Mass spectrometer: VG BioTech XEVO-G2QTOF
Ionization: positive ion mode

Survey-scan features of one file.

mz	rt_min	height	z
626.662	10.94	1.8e3	1
616.409	10.94	1.5e3	-
615.407	10.94	1.4e3	-
633.408	10.94	7.6e2	-
547.363	10.94	6.3e2	1
383.257	10.94	5.9e2	-
317.212	10.94	5.8e2	-
600.394	10.94	4.5e2	-
279.230	10.94	4.4e2	-
599.411	10.96	1.6e3	1
281.247	10.96	1.3e3	-
633.420	10.96	7.4e2	-
317.207	10.96	6.8e2	-
459.306	10.96	6.3e2	-
482.408	10.96	5.3e2	-
181.122	10.97	1.4e3	1
377.325	10.97	9.1e2	-
283.263	10.98	4.4e3	1
149.023	10.98	7.9e2	-
503.337	10.98	6.9e2	-
415.280	10.99	6.0e2	-
297.243	10.99	4.5e2	-
179.068	10.99	4.4e2	-
381.239	11.01	8.5e2	-
171.148	11.01	5.1e2	-
316.202	11.01	4.8e2	-
338.341	11.02	3.5e3	1
793.246	11.02	3.4e3	1
190.957	11.02	3.0e3	-
256.263	11.07	3.5e3	-
270.279	11.09	1.7e3	1
207.158	11.09	5.2e2	-
621.272	11.10	5.3e3	1
620.267	11.10	1.8e3	-
282.279	11.11	8.6e3	-
149.930	11.14	2.6e3	-
101.070	11.14	2.4e3	1
146.980	11.14	5.5e2	-
224.164	11.15	9.0e3	-
188.957	11.15	3.0e3	1
147.931	11.15	2.8e3	-
240.159	11.15	1.1e3	-
592.270	11.19	1.3e3	-
593.277	11.20	6.6e3	1
226.180	11.21	1.1e3	-
225.168	11.23	1.5e3	-
599.413	11.23	1.1e3	1
171.149	11.23	5.2e2	-
338.341	11.31	2.5e3	-
422.306	11.31	1.2e3	1
384.347	11.31	8.0e2	-
128.106	11.33	1.3e3	1
299.204	11.33	4.7e2	-
130.158	11.34	4.2e2	-
142.122	11.35	2.7e3	-
158.117	11.35	7.8e2	-
349.178	11.35	5.0e2	-
85.076	11.36	1.5e3	-
104.106	11.36	7.3e2	-
607.292	11.40	1.7e4	1
645.249	11.40	1.6e3	1
606.283	11.40	1.5e3	-
310.310	11.48	1.1e3	-
429.240	11.49	4.0e3	1
281.295	11.49	8.9e2	-
279.160	11.49	6.3e2	-
336.328	11.49	4.3e2	-
391.284	11.51	4.7e3	1
149.023	11.51	1.4e3	-
534.316	11.51	5.4e2	2
897.591	11.52	1.9e3	-
941.619	11.52	1.7e3	1
985.641	11.52	9.9e2	1
490.292	11.52	9.3e2	1
512.298	11.52	7.8e2	2
810.532	11.52	6.6e2	-
809.541	11.54	2.3e3	-
853.566	11.54	2.2e3	1
811.547	11.54	4.4e2	-
765.513	11.57	2.2e3	-
678.469	11.57	1.0e3	1
656.531	11.57	7.7e2	1
700.556	11.57	6.9e2	-
810.555	11.57	6.4e2	-
744.586	11.57	5.4e2	1
634.429	11.57	4.6e2	-
721.488	11.59	2.3e3	-
633.434	11.59	2.2e3	1
589.409	11.59	1.7e3	1
524.452	11.59	4.5e2	-
612.512	11.59	4.2e2	-
785.460	11.60	2.3e3	1
545.382	11.60	1.5e3	-
501.356	11.60	1.0e3	1
612.502	11.60	6.6e2	-
457.328	11.62	9.2e2	1
722.479	11.62	5.9e2	1
225.166	11.62	5.7e2	-
413.299	11.62	5.1e2	-
349.177	11.65	5.0e2	-
